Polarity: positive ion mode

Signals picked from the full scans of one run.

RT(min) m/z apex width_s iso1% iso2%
1.83 385.066 3.9e1 3 - -
1.83 381.050 6.1e0 3 - -
1.84 331.044 1.3e1 4 - -
1.84 514.094 5.2e1 5 - -
1.84 409.065 1.5e1 3 - -
1.84 313.558 1.4e1 4 - -
1.84 117.936 1.4e1 3 - -
1.84 159.030 6.1e0 5 - -
1.85 113.039 5.2e1 5 - -
1.85 159.960 1.0e1 4 - -
1.85 115.040 6.1e0 3 - -
1.87 229.149 4.7e1 5 - -
1.87 128.953 3.2e1 5 - -
1.89 205.031 2.3e1 4 - -
1.89 308.557 9.2e0 4 - -
1.89 538.094 4.5e1 4 - -
1.89 275.551 2.3e1 4 - -
1.89 243.035 2.0e1 3 - -
1.89 115.965 1.1e1 10 - -
1.90 241.152 3.2e1 5 - -
1.90 298.556 3.1e1 3 - -
1.90 667.035 2.0e1 4 - -
1.90 360.985 1.7e1 5 - -
1.90 137.076 1.1e1 3 - -
1.91 152.056 5.4e1 3 - -
1.92 217.944 2.8e1 2 22 -
1.95 169.012 3.7e1 4 - -
1.95 142.048 2.5e1 4 - -
1.95 118.088 6.1e0 3 - -
1.96 112.962 9.8e0 4 - -
1.98 349.053 3.4e1 4 - -
2.00 322.067 1.8e1 4 - -
2.00 121.068 1.3e1 3 - -
2.00 186.951 2.0e1 5 - -
2.01 143.960 1.0e1 5 - -
2.02 130.969 4.1e1 8 - -
2.02 229.146 3.3e1 7 - -
2.03 194.116 9.1e0 5 - -
2.05 158.963 5.9e1 20 - -
2.05 116.074 2.1e1 4 - -
2.05 139.028 1.0e1 3 - -
2.08 117.944 6.1e0 4 - -
2.09 253.101 1.0e1 3 - -
2.11 114.970 1.1e1 6 - -
2.11 613.113 8.1e0 5 - -
2.13 141.961 5.3e1 36 - -
2.13 159.963 9.5e0 3 - -
2.16 113.967 5.3e1 16 - -
2.18 142.966 7.1e0 4 - -
2.21 145.939 1.4e1 5 - -
2.21 481.060 1.1e1 4 - -
2.22 143.959 9.1e0 7 - -
2.24 130.970 4.6e1 13 - -
2.25 186.951 2.1e1 6 - -
2.25 132.101 7.6e0 7 - -
2.26 613.097 6.1e0 3 - -
2.28 335.116 4.5e1 3 - -
2.29 112.963 1.1e1 4 - -
2.29 348.068 7.1e0 5 - -
2.31 209.042 1.7e1 3 - -
2.31 158.004 1.1e1 5 - -
2.31 239.088 6.1e0 5 - -
2.32 145.937 1.4e1 3 - -
2.32 139.021 8.1e0 4 - -
2.32 268.089 7.1e0 6 - -
2.32 155.001 7.1e0 5 - -
2.33 169.976 6.1e0 4 - -
2.33 310.161 5.5e0 4 - -
2.34 110.023 8.1e0 8 - -
2.34 348.155 6.1e0 5 - -
2.35 193.926 7.1e0 6 - -
2.36 283.117 3.0e1 2 - -
2.38 111.024 1.9e1 22 - -
2.38 115.970 1.0e1 9 - -
2.38 112.961 9.6e0 3 - -
2.38 139.038 8.1e0 6 - -
2.41 130.014 1.0e1 3 - -
2.42 120.083 7.1e0 4 - -
2.43 102.095 7.1e0 5 - -
2.48 141.959 4.2e1 4 - -
2.49 128.954 4.4e1 39 - -
2.49 115.965 1.0e1 6 - -
2.49 138.057 9.6e0 4 - -
2.49 158.009 1.1e1 4 - -
2.49 102.099 9.4e0 7 - -
2.50 171.148 8.1e0 6 - -
2.51 130.973 4.5e1 7 - -
2.51 145.930 1.2e1 6 - -
2.52 130.969 5.1e1 26 - -
2.52 434.127 1.4e1 3 - -
2.53 114.975 1.0e1 2 - -
2.54 339.089 7.0e0 4 - -
2.55 247.956 7.1e0 3 - -
2.57 131.052 3.0e1 3 - -
2.58 338.086 2.2e1 6 - -
2.58 103.060 1.3e1 3 - -
2.60 158.005 1.5e1 3 - -
2.60 169.972 1.1e1 4 - -
2.60 110.021 7.8e0 3 - -
2.60 139.025 9.1e0 6 - -
2.62 137.061 1.9e1 3 - -
2.65 141.959 4.2e1 8 - -
2.66 102.014 6.1e0 8 - -
2.66 117.971 5.6e0 4 - -
2.67 385.104 1.5e1 4 - -
2.68 369.976 4.9e1 4 - -
2.68 117.935 1.1e1 7 - -
2.68 159.955 6.6e0 4 - -
2.69 186.959 2.4e1 6 - -
2.72 242.094 3.8e1 2 - -
2.72 102.018 7.1e0 5 - -
2.73 422.135 3.3e1 3 - -
2.73 441.110 1.0e1 4 - -
2.74 111.991 9.0e0 4 - -
2.76 111.021 1.7e1 5 - -
2.76 516.181 6.1e0 3 - -
2.77 111.025 1.7e1 12 - -
2.77 279.127 1.8e1 3 - -
2.77 282.135 6.1e0 5 - -
2.79 110.025 6.7e0 5 - -
2.80 405.124 1.4e1 2 - -
2.80 157.128 1.1e1 3 - -
2.80 140.986 5.9e0 5 - -
2.82 186.955 3.6e1 11 - -
2.83 145.937 1.1e1 4 - -
2.85 156.962 8.1e0 5 - -
2.87 220.051 1.0e1 3 - -
2.88 159.029 2.2e1 5 - -
2.88 234.146 9.1e0 3 - -
2.88 704.123 6.1e0 2 - -
2.89 171.995 9.1e0 5 - -
2.91 112.955 1.1e1 4 - -
2.93 363.148 1.8e1 3 - -
2.93 235.129 6.1e0 4 - -
2.93 102.016 6.1e0 7 - -
2.93 112.022 6.1e0 8 - -
2.94 114.972 1.4e1 14 - -
2.94 139.024 1.1e1 6 - -
2.95 342.197 2.8e1 2 - -
2.96 158.002 1.7e1 6 - -
2.97 141.959 3.5e1 6 - -
2.99 128.955 4.2e1 21 - -
2.99 115.973 1.0e1 6 - -
3.00 145.930 1.4e1 8 - -
3.00 229.151 8.1e0 6 - -
3.02 110.021 7.1e0 13 - -
3.03 117.940 1.1e1 5 - -
3.04 261.125 2.0e1 5 - -
3.08 111.023 2.2e1 9 - -
3.08 110.023 8.1e0 5 - -
3.09 112.018 1.1e1 7 - -
3.10 182.958 9.1e0 6 - -
3.11 115.972 1.6e1 4 - -
3.12 235.140 3.0e1 3 - -
3.13 114.980 1.0e1 3 - -
3.15 229.149 3.0e1 6 - -
3.15 281.037 6.1e0 4 - -
3.15 186.956 2.7e1 13 - -
3.15 112.962 9.1e0 6 - -
3.15 139.027 9.1e0 8 - -
3.15 130.009 7.1e0 8 - -
3.16 100.511 7.7e0 5 - -
3.16 117.965 6.4e0 4 - -
3.17 102.021 7.1e0 5 - -
3.19 102.094 8.1e0 5 - -
3.21 130.069 1.3e1 3 - -
3.22 413.112 4.2e1 4 - -
3.22 159.087 1.0e1 3 - -
3.22 263.142 7.5e0 4 - -
3.24 307.157 5.5e1 2 - -
3.24 141.963 3.4e1 16 - -
3.24 142.972 6.1e0 2 - -
3.26 442.165 1.6e1 2 - -
3.28 139.992 6.1e0 6 - -
3.29 115.966 7.5e0 5 - -
3.30 139.021 7.6e0 4 - -
3.31 111.024 2.6e1 15 - -
3.35 442.094 6.1e0 3 - -
3.37 263.129 1.4e1 4 - -
3.37 110.019 1.2e1 7 - -
3.38 128.955 4.2e1 19 - -
3.38 171.144 6.1e0 2 - -
3.40 154.984 1.0e1 4 - -
3.40 581.103 1.0e1 4 - -
3.41 112.018 8.5e0 14 - -
3.42 599.124 1.9e1 3 - -
3.45 114.972 9.8e0 5 - -
3.47 110.024 1.0e1 6 - -
3.48 111.022 2.5e1 3 - -
3.48 145.933 1.3e1 6 - -
3.49 693.030 3.3e1 4 - -
3.50 141.962 4.3e1 12 - -
3.52 111.026 2.9e1 12 - -
3.52 114.972 1.1e1 6 - -
3.53 411.158 8.8e0 5 - -
3.53 186.953 3.4e1 8 - -
3.53 102.095 8.7e0 4 - -
3.54 111.990 1.2e1 5 - -
3.54 156.956 7.1e0 3 - -
3.55 158.004 1.4e1 5 - -
3.56 233.977 1.6e1 3 - -
3.57 117.094 2.5e1 3 - -
3.57 127.079 2.4e1 3 - -
3.58 743.137 1.9e1 4 - -
3.58 117.943 6.1e0 4 - -
3.59 141.958 3.0e1 7 - -
3.59 436.149 2.9e1 5 - -
3.59 110.024 1.0e1 6 - -
3.61 349.161 1.8e1 3 - -
3.62 1163.191 1.8e1 3 - -
3.62 130.015 7.1e0 7 - -
3.63 635.022 3.5e1 4 - -
3.63 1741.258 2.0e1 4 - -
3.63 619.061 1.8e1 3 - -
3.63 684.019 9.4e0 3 - -
3.64 605.071 2.1e1 3 - -
3.64 112.021 1.1e1 14 - -
3.65 693.027 4.4e1 5 - -
3.65 117.938 7.6e0 5 - -
3.66 112.958 9.1e0 4 - -
3.68 177.053 5.4e1 4 - -
3.68 158.003 1.6e1 6 - -
3.68 295.149 1.3e1 3 - -
3.68 149.032 9.7e0 4 - -
3.69 449.077 5.8e1 3 - -
3.69 111.985 1.7e1 5 - -
3.69 565.122 1.1e1 4 - -
3.70 467.088 4.5e1 4 - -
3.70 145.930 9.1e0 5 - -
3.70 110.020 6.7e0 5 - -
3.71 221.088 6.0e0 3 - -
3.73 186.958 2.5e1 5 - -
3.73 621.160 1.7e1 2 - -
3.75 743.138 2.3e1 3 - -
3.75 102.101 8.8e0 4 - -
3.75 113.968 5.6e1 38 - -
3.75 130.971 4.5e1 10 - -
3.75 111.021 2.3e1 7 - -
3.76 171.990 9.0e0 8 - -
3.76 139.984 6.1e0 8 - -
3.77 406.137 3.5e1 6 - -
3.78 128.956 4.5e1 8 - -
3.80 744.134 1.2e1 3 - -
3.81 743.153 1.9e1 3 - -
3.81 461.070 1.4e1 5 - -
3.82 338.534 2.8e1 7 - -
3.82 585.288 1.5e1 5 - -
3.83 111.025 3.0e1 8 - -
3.83 112.962 9.6e0 5 - -
3.83 339.529 8.1e0 4 - -
3.84 406.144 5.7e1 4 - -
3.85 114.975 1.3e1 9 - -
3.85 111.986 1.1e1 8 - -
3.87 141.960 3.5e1 14 - -
3.87 599.091 1.1e1 4 - -
3.87 202.943 5.9e0 5 - -
3.88 635.019 4.9e1 3 - -
3.88 245.177 4.9e1 3 - -
3.88 608.064 4.7e1 5 - -
3.88 1183.160 4.7e1 4 - -
3.88 614.089 4.1e1 4 - -
3.88 461.079 2.2e1 4 - -
3.89 579.094 5.3e1 5 - -
3.89 1214.092 5.0e1 6 - -
3.89 597.095 3.2e1 3 - -
3.89 600.572 2.8e1 4 - -
3.89 1184.140 2.5e1 7 - -
3.89 724.969 6.1e0 5 - -
3.91 588.105 4.8e1 4 - -
3.92 618.014 3.5e1 2 - -
3.92 592.063 3.1e1 2 - -
3.92 186.954 2.4e1 3 - -
3.92 115.969 1.0e1 4 - -
3.92 209.149 5.5e1 4 - -
3.92 227.155 9.1e0 4 - -
3.93 339.082 1.1e1 4 - -
3.93 112.022 9.1e0 4 - -
3.94 649.075 2.6e1 3 - -
3.97 114.973 8.1e0 4 - -
3.98 100.512 8.1e0 8 - -
3.99 130.969 5.0e1 54 - -
3.99 640.716 1.5e1 3 - -
3.99 112.018 1.1e1 4 - -
4.00 422.141 3.5e1 2 - -
4.00 186.956 2.8e1 5 - -
4.00 112.958 9.1e0 6 - -
4.02 102.098 9.1e0 6 - -
4.03 111.023 3.4e1 11 - -
4.03 209.151 2.0e1 3 - -
4.03 583.120 1.4e1 4 - -
4.03 159.966 9.1e0 4 - -
4.04 128.954 4.2e1 11 - -
4.04 610.219 3.6e1 3 - -
4.05 652.753 5.2e1 4 51 -
4.05 113.968 5.0e1 30 - -
4.05 660.730 1.2e1 3 - -
4.06 154.985 8.4e0 5 - -
4.08 591.559 1.7e1 2 - -
4.08 619.025 3.3e1 2 - -
4.08 139.025 8.1e0 7 - -
4.09 588.101 4.7e1 3 - -
4.09 433.081 3.1e1 5 - -
4.09 169.982 1.0e1 3 - -
4.10 130.972 5.0e1 5 - -
4.11 340.064 4.1e1 3 - -
4.12 592.206 2.0e1 5 - -
4.12 613.131 1.3e1 4 - -
4.13 612.114 4.4e1 6 - -
4.14 113.965 4.1e1 4 - -
4.14 141.961 3.9e1 19 - -
4.16 111.984 1.5e1 8 - -
4.19 592.057 5.4e1 3 - -
4.19 158.006 1.6e1 3 - -
4.19 279.509 8.1e0 3 - -
4.19 171.988 8.1e0 4 - -
4.19 117.934 7.1e0 6 - -
4.19 715.978 1.3e1 4 - -
4.22 115.966 1.5e1 6 - -
4.22 143.964 1.0e1 4 - -
4.25 177.056 1.1e1 3 - -
4.27 130.970 4.9e1 26 - -
4.27 157.037 6.1e0 4 - -
4.28 110.020 1.1e1 4 - -
4.29 112.019 1.2e1 4 - -
4.30 100.513 1.1e1 6 - -
4.30 126.961 7.1e0 5 - -
4.30 648.530 2.0e1 3 - -
4.30 738.007 1.8e1 3 - -
4.30 614.081 1.6e1 3 - -
4.30 627.120 1.4e1 3 - -
4.30 647.028 1.3e1 3 - -
4.31 633.078 3.1e1 3 - -
4.31 325.031 2.0e1 4 - -
4.33 141.964 3.9e1 6 - -
4.33 110.025 9.1e0 9 - -
4.34 158.002 1.0e1 3 - -
4.34 612.116 1.0e1 3 - -
4.35 577.113 3.2e1 4 - -
4.35 145.930 1.0e1 6 - -
4.36 145.934 1.2e1 8 - -
4.36 115.968 1.1e1 7 - -
4.37 611.117 3.7e1 11 - -
4.37 111.986 2.0e1 6 - -
4.37 581.094 7.1e0 4 - -
4.41 105.038 3.8e1 3 - -
4.41 112.019 1.2e1 4 - -
4.41 1021.166 8.7e0 3 - -
4.41 156.971 7.1e0 6 - -
4.44 801.109 3.5e1 4 - -
4.44 785.128 3.1e1 4 - -
4.44 1412.249 2.7e1 3 - -
4.44 652.054 2.0e1 2 - -
4.44 665.037 1.8e1 4 - -
4.44 373.224 1.7e1 4 - -
4.44 768.007 1.3e1 2 - -
4.44 184.978 7.1e0 5 - -
4.45 624.108 3.4e1 5 - -
4.46 340.028 2.1e1 4 - -
4.46 141.961 3.0e1 4 - -
4.47 577.111 2.5e1 7 - -
4.48 128.953 4.2e1 10 - -
4.49 737.011 1.9e1 4 - -
4.49 155.036 1.0e1 4 - -
4.49 249.100 7.1e0 3 - -
4.50 593.105 2.5e1 8 - -
4.50 736.688 1.3e1 3 - -
4.51 611.123 3.3e1 5 - -
4.51 100.510 8.1e0 4 - -
4.52 496.188 2.1e1 5 - -
4.52 111.986 1.4e1 8 - -
4.52 158.000 1.5e1 4 - -
4.52 112.960 1.4e1 3 - -
4.52 374.209 1.3e1 4 - -
4.53 536.186 2.6e1 5 - -
4.53 594.084 7.5e0 4 - -
4.54 102.093 8.1e0 6 - -
4.54 156.968 6.1e0 6 - -
4.57 201.121 9.1e0 3 - -
4.57 593.125 3.5e1 5 - -
4.58 158.004 1.3e1 9 - -
4.59 115.968 1.4e1 9 - -
4.59 145.930 1.0e1 8 - -
4.60 758.135 3.3e1 4 - -
4.63 141.963 3.9e1 5 - -
4.63 756.239 7.1e0 5 - -
4.64 565.113 1.1e1 4 - -
4.64 110.019 9.1e0 7 - -
4.65 159.964 9.1e0 5 - -
4.66 577.109 3.2e1 8 - -
4.68 609.141 3.2e1 4 - -
4.69 545.160 3.3e1 5 - -
4.69 608.330 1.9e1 3 - -
4.69 139.982 9.1e0 3 - -
4.71 165.056 3.4e1 3 - -
4.71 313.130 2.0e1 3 - -
4.72 154.988 1.3e1 4 - -
4.74 139.028 9.1e0 5 - -
4.74 112.962 1.3e1 5 - -
4.75 169.976 1.0e1 6 - -
4.77 145.931 1.1e1 3 - -
